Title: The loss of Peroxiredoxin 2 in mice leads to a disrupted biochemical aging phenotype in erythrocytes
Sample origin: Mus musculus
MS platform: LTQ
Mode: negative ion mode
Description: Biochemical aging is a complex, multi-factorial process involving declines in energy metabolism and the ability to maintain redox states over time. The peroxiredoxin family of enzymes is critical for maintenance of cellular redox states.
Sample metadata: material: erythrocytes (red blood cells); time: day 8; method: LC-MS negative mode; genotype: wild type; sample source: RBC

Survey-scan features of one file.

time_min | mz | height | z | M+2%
5.62 | 632.5 | 1.3e4 | - | -
5.62 | 528.3 | 1.3e4 | - | -
5.63 | 378.1 | 5.3e4 | - | -
5.63 | 659.8 | 4.1e4 | - | -
5.63 | 524.3 | 3.6e4 | - | -
5.63 | 649.7 | 2.4e4 | - | -
5.63 | 338.3 | 1.9e4 | - | -
5.63 | 763.6 | 1.5e4 | - | -
5.63 | 618.5 | 1.4e4 | - | -
5.63 | 318.6 | 3.0e7 | 1 | 3
5.63 | 317.8 | 8.9e6 | - | -
5.63 | 637.4 | 7.4e6 | 1 | 6
5.63 | 636.4 | 3.4e6 | - | -
5.63 | 364.3 | 4.7e5 | 1 | 4
5.63 | 634.7 | 2.7e5 | - | -
5.63 | 379.2 | 1.0e5 | - | -
5.63 | 106.4 | 8.5e4 | - | -
5.63 | 380.3 | 6.7e4 | 1 | -
5.63 | 532.2 | 5.0e4 | 1 | -
5.63 | 415.5 | 4.2e4 | - | -
5.63 | 764.1 | 3.3e4 | - | -
5.63 | 633.3 | 2.8e4 | - | -
5.63 | 573.2 | 2.6e4 | 1 | -
5.63 | 113.1 | 2.4e4 | - | -
5.63 | 778.6 | 2.2e4 | - | -
5.63 | 464.7 | 2.1e4 | - | -
5.63 | 187.3 | 1.8e4 | - | -
5.63 | 752.4 | 1.7e4 | - | -
5.63 | 644.6 | 1.6e4 | - | -
5.63 | 328.1 | 1.5e4 | - | -
5.63 | 505.5 | 1.3e4 | - | -
5.64 | 316.8 | 1.1e6 | - | -
5.64 | 635.3 | 7.6e5 | - | -
5.64 | 363.2 | 1.2e5 | - | -
5.64 | 315.7 | 1.1e5 | - | -
5.64 | 416.2 | 6.0e4 | - | -
5.64 | 500.4 | 5.8e4 | - | -
5.64 | 664.4 | 5.5e4 | - | -
5.64 | 402.4 | 4.1e4 | - | -
5.64 | 314.6 | 2.4e4 | - | -
5.64 | 430.8 | 2.3e4 | - | -
5.64 | 433.4 | 2.1e4 | - | -
5.64 | 600.5 | 1.4e4 | - | -
5.64 | 526.1 | 1.4e4 | - | -
5.65 | 172.3 | 2.5e4 | - | -
5.65 | 663.7 | 1.5e4 | - | -
5.65 | 750.5 | 1.4e4 | - | -
5.65 | 137.1 | 1.3e4 | - | -
5.65 | 807.7 | 1.3e4 | - | -
5.65 | 603.2 | 5.1e4 | 1 | -
5.65 | 183.2 | 2.2e4 | - | -
5.65 | 476.3 | 2.1e4 | - | -
5.65 | 447.5 | 2.0e4 | - | -
5.65 | 804.5 | 1.4e4 | - | -
5.66 | 566.8 | 2.6e5 | 1 | 12
5.66 | 601.4 | 8.7e4 | - | -
5.66 | 603.4 | 6.2e4 | 1 | -
5.67 | 283.3 | 5.9e6 | 1 | 2
5.67 | 329.0 | 6.4e4 | - | -
5.67 | 884.1 | 5.1e4 | 1 | -
5.67 | 328.5 | 2.8e4 | - | -
5.67 | 506.3 | 1.4e4 | - | -
5.68 | 875.6 | 2.9e4 | - | -
5.68 | 859.5 | 1.9e4 | - | -
5.68 | 794.4 | 1.4e4 | - | -
5.69 | 858.2 | 1.8e4 | - | -
5.69 | 349.3 | 1.8e4 | 1 | -
5.69 | 405.5 | 2.0e4 | - | -
5.69 | 515.1 | 1.3e4 | 1 | -
5.70 | 496.8 | 5.6e4 | - | -
5.70 | 514.3 | 2.9e4 | 1 | -
5.70 | 453.3 | 2.9e4 | 1 | 19
5.70 | 528.3 | 2.6e4 | - | -
5.70 | 309.4 | 2.4e4 | 1 | -
5.70 | 861.1 | 2.0e4 | - | -
5.70 | 784.4 | 1.8e4 | - | -
5.70 | 495.7 | 1.3e4 | - | -
5.70 | 469.2 | 1.3e4 | - | -
5.71 | 834.4 | 1.4e5 | 1 | -
5.71 | 423.3 | 1.9e4 | - | -
5.72 | 874.6 | 4.7e4 | - | -
5.73 | 219.2 | 1.6e5 | 1 | 4
5.73 | 860.9 | 1.7e4 | - | -
5.73 | 355.2 | 3.0e4 | 1 | -
5.74 | 833.7 | 8.6e4 | - | -
5.75 | 331.3 | 1.2e5 | - | -
5.75 | 334.6 | 4.1e4 | 1 | -
5.75 | 333.4 | 2.2e4 | - | -
5.75 | 478.3 | 1.9e4 | 1 | -
5.75 | 617.9 | 1.5e4 | - | -
5.75 | 876.6 | 1.3e4 | - | -
5.75 | 293.2 | 2.3e4 | - | -
5.76 | 528.3 | 2.0e4 | 1 | -
5.76 | 580.4 | 1.3e4 | - | -
5.77 | 594.0 | 3.1e4 | 1 | -
5.77 | 339.4 | 2.0e4 | 1 | -
5.77 | 518.6 | 1.7e4 | - | -
5.77 | 245.3 | 3.8e4 | 1 | 10
5.77 | 560.6 | 1.7e4 | - | -
5.78 | 297.4 | 3.0e4 | 1 | -
5.78 | 163.2 | 1.7e4 | - | -
5.78 | 282.4 | 1.6e4 | - | -
5.79 | 445.4 | 1.1e5 | - | -
5.79 | 883.6 | 2.2e4 | - | -
5.79 | 790.5 | 1.9e4 | - | -
5.79 | 299.4 | 1.4e4 | - | -
5.80 | 106.3 | 4.6e4 | - | -
5.80 | 762.9 | 2.4e4 | - | -
5.80 | 807.2 | 1.6e4 | - | -
5.80 | 172.4 | 2.6e4 | - | -
5.81 | 711.0 | 2.8e4 | 1 | -
5.82 | 478.3 | 4.2e4 | 1 | -
5.82 | 809.1 | 3.8e4 | - | -
5.82 | 135.1 | 2.0e4 | - | -
5.82 | 858.0 | 1.6e4 | - | -
5.82 | 836.3 | 2.3e4 | - | -
5.82 | 406.2 | 1.8e4 | - | -
5.83 | 620.6 | 1.8e4 | - | -
5.84 | 404.4 | 3.0e4 | - | -
5.85 | 794.2 | 5.1e4 | 1 | -
5.85 | 593.9 | 2.4e4 | - | -
5.85 | 403.4 | 6.6e4 | - | -
5.85 | 406.5 | 2.4e4 | - | -
5.85 | 241.2 | 1.3e4 | - | -
5.87 | 459.4 | 1.6e4 | - | -
5.87 | 350.6 | 9.7e4 | 1 | 11
5.88 | 349.6 | 2.6e4 | - | -
5.89 | 808.1 | 8.7e4 | - | -
5.89 | 810.4 | 2.3e5 | - | -
5.90 | 559.5 | 3.2e4 | - | -
5.90 | 634.4 | 1.3e4 | - | -
5.91 | 820.2 | 4.2e4 | 1 | -
5.92 | 811.4 | 1.2e5 | 1 | 7
5.92 | 833.8 | 1.1e5 | - | -
5.92 | 311.4 | 9.8e4 | 1 | -
5.92 | 517.5 | 2.8e4 | - | -
5.92 | 838.4 | 1.8e4 | - | -
5.93 | 473.9 | 2.8e4 | - | -
5.94 | 759.5 | 3.8e4 | - | -
5.94 | 475.3 | 1.8e4 | - | -
5.94 | 807.5 | 3.0e4 | - | -
6.00 | 555.5 | 1.6e4 | - | -
6.00 | 541.2 | 1.3e4 | - | -
6.01 | 480.3 | 8.7e4 | 1 | 9
6.01 | 541.7 | 3.9e4 | 1 | -
6.01 | 185.1 | 3.6e4 | - | -
6.01 | 569.9 | 2.9e4 | 1 | -
6.01 | 556.1 | 2.3e4 | 1 | -
6.01 | 367.4 | 1.9e4 | 1 | -
6.01 | 339.3 | 1.8e4 | - | -
6.01 | 345.4 | 2.4e5 | - | -
6.01 | 339.2 | 1.5e4 | - | -
6.02 | 106.1 | 3.2e4 | - | -
6.02 | 646.6 | 2.6e4 | - | -
6.02 | 761.6 | 1.6e4 | - | -
6.03 | 886.6 | 4.2e4 | 1 | 20
6.03 | 859.6 | 3.6e4 | - | -
6.05 | 885.5 | 7.0e4 | - | -
6.05 | 184.1 | 3.9e4 | - | -
6.05 | 789.5 | 2.9e4 | - | -
6.05 | 278.2 | 1.4e4 | - | -
6.06 | 186.1 | 4.8e4 | - | -
6.06 | 261.3 | 1.6e4 | - | -
6.07 | 718.6 | 1.8e4 | - | -
6.08 | 648.6 | 3.4e4 | - | -
6.09 | 834.4 | 4.3e4 | - | -
6.09 | 396.8 | 2.5e4 | - | -
6.10 | 346.4 | 6.6e4 | - | -
6.11 | 652.7 | 1.4e4 | 1 | -
6.11 | 833.6 | 6.1e4 | - | -
6.11 | 760.6 | 2.7e4 | - | -
6.11 | 862.2 | 2.1e4 | - | -
6.11 | 762.5 | 1.6e4 | 1 | -
6.12 | 159.1 | 3.3e4 | - | -
6.12 | 106.8 | 1.0e5 | - | -
6.12 | 173.0 | 8.4e4 | - | -
6.12 | 860.1 | 7.4e4 | - | -
6.12 | 634.7 | 2.1e4 | - | -
6.14 | 564.5 | 2.6e4 | 1 | -
6.15 | 124.1 | 4.8e4 | - | -
6.15 | 179.1 | 2.6e4 | - | -
6.15 | 859.4 | 3.7e4 | - | -
6.16 | 861.1 | 4.2e4 | - | -
6.16 | 848.2 | 1.7e4 | - | -
6.18 | 106.0 | 2.6e4 | - | -
6.20 | 846.2 | 5.2e4 | - | -
6.20 | 165.1 | 2.9e4 | - | -
6.20 | 465.4 | 9.4e4 | 1 | 11
6.20 | 526.7 | 2.6e4 | 1 | -
6.22 | 847.2 | 3.6e4 | - | -
6.23 | 835.5 | 1.5e4 | 1 | -
6.23 | 845.3 | 2.3e4 | - | -
6.23 | 844.1 | 2.2e4 | - | -
6.24 | 858.1 | 1.8e4 | - | -
6.24 | 166.1 | 1.7e4 | - | -
6.25 | 873.5 | 6.6e4 | - | -
6.26 | 409.4 | 1.4e5 | 1 | 7
6.31 | 145.0 | 1.5e5 | - | -
6.33 | 151.1 | 2.1e4 | - | -
6.33 | 258.9 | 1.8e4 | - | -
6.33 | 252.5 | 1.5e4 | - | -
6.35 | 161.1 | 2.2e4 | - | -
6.36 | 213.2 | 8.0e5 | 1 | 2
6.36 | 228.9 | 3.0e4 | - | -
6.36 | 164.2 | 1.4e4 | - | -
6.36 | 254.4 | 2.1e5 | - | -
6.36 | 253.4 | 7.8e4 | - | -
6.36 | 227.2 | 2.0e4 | - | -
6.38 | 190.3 | 7.8e4 | - | -
6.38 | 189.3 | 1.9e4 | - | -
6.38 | 133.2 | 4.6e4 | - | -
6.42 | 122.4 | 2.5e4 | - | -
6.52 | 158.2 | 3.9e4 | - | -
6.57 | 99.2 | 3.2e4 | - | -
6.57 | 103.2 | 2.4e4 | - | -
6.57 | 102.2 | 1.8e4 | - | -
7.01 | 101.2 | 4.8e4 | - | -
7.01 | 103.2 | 2.7e4 | - | -
7.01 | 102.2 | 2.6e4 | - | -
7.15 | 122.5 | 2.9e4 | - | -
